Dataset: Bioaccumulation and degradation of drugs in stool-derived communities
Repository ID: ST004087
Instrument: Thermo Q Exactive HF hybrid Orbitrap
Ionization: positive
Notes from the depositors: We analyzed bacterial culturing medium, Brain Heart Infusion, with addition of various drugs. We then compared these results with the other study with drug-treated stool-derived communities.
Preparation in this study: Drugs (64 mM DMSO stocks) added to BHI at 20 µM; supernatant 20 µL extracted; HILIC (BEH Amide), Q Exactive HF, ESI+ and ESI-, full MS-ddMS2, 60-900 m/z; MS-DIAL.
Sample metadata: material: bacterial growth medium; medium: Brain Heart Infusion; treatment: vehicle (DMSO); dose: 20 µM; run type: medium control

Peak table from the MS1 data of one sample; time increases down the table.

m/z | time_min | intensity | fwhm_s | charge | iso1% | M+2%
251.1666 | 3.01 | 1.9e6 | 3 | 2 | 24 | -
194.6496 | 3.01 | 1.5e6 | 4 | - | - | -
294.1482 | 3.01 | 1.4e6 | 2 | - | - | -
489.2669 | 3.01 | 1.3e6 | 2 | - | - | -
523.7527 | 3.01 | 1.0e6 | 3 | 2 | 55 | -
233.1246 | 3.01 | 7.8e5 | 4 | - | - | -
322.1544 | 3.01 | 6.9e5 | 2 | - | - | -
459.3289 | 3.01 | 5.8e5 | 2 | - | - | -
429.2457 | 3.01 | 5.8e5 | 3 | - | - | -
406.1572 | 3.01 | 5.8e5 | 2 | - | - | -
270.1198 | 3.02 | 3.2e6 | 3 | 1 | 10 | -
338.5129 | 3.02 | 2.3e6 | 3 | 3 | 44 | -
361.1832 | 3.02 | 1.9e6 | 2 | 1 | 12 | -
388.2920 | 3.02 | 1.7e6 | 4 | 1 | 22 | -
467.7411 | 3.02 | 1.5e6 | 2 | 2 | 43 | -
163.1078 | 3.02 | 1.1e6 | 3 | - | - | -
346.2088 | 3.02 | 9.9e5 | 4 | - | - | -
654.3578 | 3.02 | 8.9e5 | 2 | - | - | -
374.2148 | 3.02 | 8.1e5 | 4 | - | - | -
405.2101 | 3.02 | 8.1e5 | 2 | - | - | -
230.1683 | 3.02 | 7.7e5 | 3 | - | - | -
409.7347 | 3.02 | 7.7e5 | 3 | 2 | 35 | -
525.3151 | 3.02 | 6.5e5 | 3 | 1 | 25 | -
244.1717 | 3.02 | 6.5e5 | 3 | - | - | -
349.2075 | 3.02 | 5.6e5 | 3 | - | - | -
287.2444 | 3.02 | 5.5e5 | 3 | - | - | -
349.2169 | 3.02 | 5.5e5 | 2 | - | - | -
323.1997 | 3.02 | 5.4e5 | 2 | - | - | -
445.3137 | 3.02 | 5.3e5 | 4 | - | - | -
279.6773 | 3.02 | 5.2e5 | 2 | - | - | -
301.6760 | 3.02 | 5.1e5 | 2 | - | - | -
294.6893 | 3.02 | 4.4e5 | 2 | - | - | -
342.1410 | 3.02 | 4.2e5 | 3 | - | - | -
327.2209 | 3.02 | 4.2e5 | 3 | - | - | -
520.2442 | 3.02 | 3.5e5 | 2 | - | - | -
401.7246 | 3.02 | 3.3e5 | 3 | - | - | -
377.1305 | 3.02 | 4.2e6 | 2 | 1 | 13 | -
649.8198 | 3.02 | 1.8e6 | 2 | 2 | 73 | -
277.1507 | 3.02 | 1.3e6 | 2 | - | - | -
215.6480 | 3.02 | 1.0e6 | 3 | - | - | -
377.2032 | 3.02 | 1.0e6 | 2 | - | - | -
473.3451 | 3.02 | 8.7e5 | 2 | - | - | -
360.1989 | 3.02 | 7.8e5 | 5 | - | - | -
237.1759 | 3.02 | 7.5e5 | 3 | - | - | -
244.1240 | 3.02 | 7.0e5 | 2 | - | - | -
287.6728 | 3.02 | 6.6e5 | 2 | - | - | -
315.6880 | 3.02 | 5.0e5 | 3 | - | - | -
489.2252 | 3.02 | 4.4e5 | 3 | - | - | -
287.6812 | 3.02 | 4.3e5 | 3 | - | - | -
256.6447 | 3.02 | 4.3e5 | 3 | - | - | -
390.2103 | 3.02 | 4.1e5 | 4 | - | - | -
408.2092 | 3.02 | 4.1e5 | 5 | - | - | -
448.2401 | 3.02 | 4.0e5 | 4 | - | - | -
459.2569 | 3.02 | 4.0e5 | 3 | - | - | -
245.1737 | 3.02 | 3.8e5 | 2 | - | - | -
387.7128 | 3.03 | 2.3e6 | 2 | 2 | 50 | -
205.1184 | 3.03 | 1.6e6 | 3 | - | - | -
271.1039 | 3.03 | 1.3e6 | 3 | - | - | -
551.2314 | 3.03 | 1.3e6 | 2 | - | - | -
332.1932 | 3.03 | 9.6e5 | 4 | - | - | -
526.7729 | 3.03 | 8.4e5 | 2 | 2 | 64 | -
489.1151 | 3.03 | 7.4e5 | 2 | - | - | -
287.1773 | 3.03 | 7.0e5 | 2 | - | - | -
618.3093 | 3.03 | 6.8e5 | 2 | - | - | -
258.6788 | 3.03 | 5.5e5 | 4 | - | - | -
294.6766 | 3.03 | 5.0e5 | 3 | - | - | -
363.1988 | 3.03 | 4.9e5 | 2 | - | - | -
298.6853 | 3.03 | 4.6e5 | 2 | - | - | -
487.2422 | 3.03 | 4.2e5 | 2 | - | - | -
98.5944 | 3.03 | 4.1e5 | 3 | - | - | -
292.1636 | 3.03 | 3.8e5 | 3 | - | - | -
369.7347 | 3.03 | 3.8e5 | 2 | - | - | -
280.1696 | 3.03 | 3.6e5 | 5 | - | - | -
192.1237 | 3.03 | 3.4e5 | 3 | - | - | -
321.2082 | 3.03 | 3.3e5 | 2 | - | - | -
591.2942 | 3.04 | 4.6e6 | 2 | 2 | 59 | -
290.1461 | 3.04 | 3.7e6 | 2 | - | - | -
289.1621 | 3.04 | 3.5e6 | 2 | 1 | 11 | 29
199.1316 | 3.04 | 1.8e6 | 2 | 2 | 23 | -
201.6449 | 3.04 | 1.6e6 | 3 | 2 | 20 | -
335.1928 | 3.04 | 1.4e6 | 2 | - | - | -
325.1478 | 3.04 | 1.4e6 | 2 | 2 | 38 | -
404.2271 | 3.04 | 1.3e6 | 3 | 2 | 34 | -
295.1503 | 3.04 | 1.2e6 | 4 | 1 | 16 | -
376.2192 | 3.04 | 1.2e6 | 4 | - | - | -
213.2075 | 3.04 | 1.0e6 | 5 | - | - | -
237.1635 | 3.04 | 9.7e5 | 4 | 2 | 29 | -
414.2168 | 3.04 | 9.1e5 | 3 | 2 | 39 | -
252.1630 | 3.04 | 9.0e5 | 2 | 2 | 28 | -
402.2827 | 3.04 | 8.6e5 | 3 | - | - | -
383.2404 | 3.04 | 7.2e5 | 4 | - | - | -
273.1737 | 3.04 | 6.8e5 | 3 | - | - | -
272.6821 | 3.04 | 6.6e5 | 3 | - | - | -
319.1727 | 3.04 | 5.7e5 | 2 | - | - | -
238.1552 | 3.04 | 4.9e5 | 2 | - | - | -
366.2129 | 3.04 | 4.9e5 | 2 | - | - | -
307.2054 | 3.04 | 4.6e5 | 2 | - | - | -
325.1668 | 3.04 | 4.2e5 | 2 | - | - | -
433.2407 | 3.04 | 3.9e5 | 2 | - | - | -
542.7728 | 3.04 | 3.6e5 | 2 | - | - | -
649.2890 | 3.04 | 3.3e5 | 2 | - | - | -
337.6951 | 3.04 | 3.2e5 | 2 | - | - | -
404.2141 | 3.04 | 4.5e6 | 2 | 1 | 14 | 8
517.3350 | 3.04 | 3.9e6 | 2 | 1 | 22 | -
518.2657 | 3.04 | 2.5e6 | 2 | 2 | 57 | -
146.1653 | 3.04 | 1.7e6 | 3 | - | - | -
374.2765 | 3.04 | 1.7e6 | 2 | 1 | 16 | -
380.2029 | 3.04 | 1.1e6 | 3 | - | - | -
187.6418 | 3.04 | 9.5e5 | 3 | - | - | -
432.2206 | 3.04 | 8.3e5 | 2 | 1 | 30 | 43
391.1938 | 3.04 | 7.1e5 | 3 | - | - | -
623.2158 | 3.04 | 6.4e5 | 2 | - | - | -
419.2134 | 3.04 | 4.9e5 | 2 | - | - | -
418.2050 | 3.04 | 4.6e5 | 4 | - | - | -
347.1678 | 3.04 | 3.8e5 | 2 | - | - | -
230.1557 | 3.04 | 3.6e5 | 2 | - | - | -
427.7092 | 3.04 | 3.6e5 | 2 | - | - | -
314.2008 | 3.04 | 3.2e5 | 2 | - | - | -
362.2036 | 3.05 | 2.1e6 | 2 | - | - | -
363.1877 | 3.05 | 1.6e6 | 3 | 1 | 13 | -
266.1661 | 3.05 | 1.5e6 | 3 | 2 | 29 | -
252.1693 | 3.05 | 6.6e5 | 4 | - | - | -
476.7112 | 3.05 | 4.8e5 | 2 | - | - | -
349.1722 | 3.06 | 2.3e6 | 2 | 1 | 13 | -
390.1986 | 3.06 | 1.4e6 | 2 | - | - | -
173.1342 | 3.06 | 1.2e6 | 3 | - | - | -
238.1658 | 3.06 | 7.6e5 | 3 | 2 | 24 | -
391.1822 | 3.06 | 6.4e5 | 3 | - | - | -
518.2473 | 3.06 | 6.4e5 | 2 | - | - | -
377.1669 | 3.06 | 6.0e5 | 3 | - | - | -
551.1953 | 3.06 | 5.7e5 | 2 | - | - | -
410.2137 | 3.06 | 5.5e5 | 3 | - | - | -
265.6744 | 3.06 | 4.7e5 | 4 | - | - | -
388.7126 | 3.06 | 4.6e5 | 4 | 2 | 74 | -
401.2633 | 3.06 | 4.5e5 | 3 | 2 | 49 | -
401.8955 | 3.06 | 4.4e5 | 2 | - | - | -
515.2638 | 3.06 | 3.9e5 | 3 | 2 | 71 | -
519.2506 | 3.06 | 3.6e5 | 1 | - | - | -
631.3678 | 3.06 | 3.6e5 | 2 | 1 | 35 | -
259.6274 | 3.07 | 1.3e6 | 3 | 2 | 28 | -
300.1976 | 3.07 | 5.9e5 | 3 | 2 | 27 | -
485.9736 | 3.07 | 3.6e5 | 4 | 3 | 102 | -
308.1586 | 3.07 | 3.6e5 | 3 | - | - | -
458.7779 | 3.07 | 3.5e5 | 2 | 2 | 41 | -
293.1359 | 3.07 | 3.5e5 | 2 | - | - | -
491.7883 | 3.07 | 2.1e6 | 2 | 2 | 55 | -
328.1943 | 3.07 | 8.4e5 | 3 | 3 | 56 | -
420.7146 | 3.07 | 6.8e5 | 3 | 2 | 52 | -
200.6372 | 3.07 | 6.2e5 | 3 | - | - | -
587.3103 | 3.07 | 5.8e5 | 2 | - | - | -
156.5927 | 3.07 | 4.8e5 | 3 | - | - | -
373.1778 | 3.07 | 4.5e5 | 3 | - | - | -
475.7387 | 3.07 | 3.9e5 | 3 | 2 | 44 | -
243.1510 | 3.07 | 3.6e5 | 2 | - | - | -
151.0354 | 3.08 | 1.0e6 | 3 | 1 | 13 | 16
380.2171 | 3.08 | 7.8e5 | 3 | 2 | 47 | -
142.5897 | 3.08 | 7.1e5 | 3 | - | - | -
484.7806 | 3.08 | 5.0e5 | 3 | 2 | 38 | -
201.6324 | 3.08 | 4.8e5 | 3 | - | - | -
333.1452 | 3.08 | 3.3e5 | 2 | - | - | -
187.6293 | 3.09 | 9.0e5 | 3 | - | - | -
202.6346 | 3.10 | 4.8e5 | 3 | - | - | -
173.6263 | 3.10 | 4.2e5 | 3 | - | - | -
261.0372 | 3.10 | 4.1e5 | 2 | - | - | -
143.5975 | 3.10 | 3.2e5 | 3 | - | - | -
166.1138 | 3.10 | 1.3e6 | 3 | 2 | 15 | -
352.1176 | 3.10 | 9.9e5 | 2 | - | - | -
152.1107 | 3.10 | 8.0e5 | 3 | 2 | 20 | -
312.1780 | 3.10 | 5.8e5 | 5 | - | - | -
346.2451 | 3.10 | 5.7e5 | 3 | - | - | -
216.6320 | 3.10 | 4.6e5 | 3 | - | - | -
477.7726 | 3.10 | 4.4e5 | 3 | 2 | 42 | -
374.2514 | 3.10 | 3.2e5 | 3 | - | - | -
275.2080 | 3.11 | 3.5e6 | 3 | 1 | 13 | -
303.2141 | 3.11 | 2.3e6 | 3 | 1 | 13 | -
376.2557 | 3.11 | 4.2e5 | 3 | - | - | -
266.6582 | 3.12 | 1.5e6 | 2 | 2 | 21 | -
532.3094 | 3.12 | 5.6e5 | 2 | 1 | 26 | -
412.2306 | 3.12 | 4.5e5 | 3 | - | - | -
357.6936 | 3.12 | 1.1e6 | 3 | 2 | 36 | -
362.2401 | 3.12 | 3.2e5 | 3 | - | - | -
322.1749 | 3.14 | 5.8e5 | 5 | 2 | 33 | -
380.2353 | 3.14 | 3.5e5 | 3 | 2 | 63 | -
72.0813 | 3.14 | 2.0e6 | 4 | - | - | -
426.2230 | 3.15 | 9.8e5 | 3 | 2 | 52 | -
72.0813 | 3.16 | 2.3e6 | 2 | - | - | -
390.7045 | 3.16 | 2.1e6 | 3 | 2 | 40 | -
260.8053 | 3.16 | 4.8e5 | 3 | 3 | 37 | -
308.2180 | 3.16 | 3.4e5 | 10 | - | - | -
90.0555 | 3.17 | 3.1e6 | 3 | - | - | -
84.0812 | 3.21 | 8.7e5 | 2 | - | - | -
72.0813 | 3.21 | 2.4e6 | 6 | - | - | -
107.0706 | 3.23 | 7.4e5 | 12 | - | - | -
86.0605 | 3.24 | 1.1e6 | 5 | - | - | -
60.0449 | 3.24 | 1.0e6 | 2 | - | - | -
132.1054 | 3.24 | 4.2e5 | 2 | - | - | -
129.1388 | 3.24 | 4.0e5 | 17 | - | - | -
104.0709 | 3.25 | 1.5e6 | 5 | - | - | -
84.0812 | 3.25 | 7.8e5 | 19 | - | - | -
100.0760 | 3.26 | 1.2e6 | 4 | - | - | -
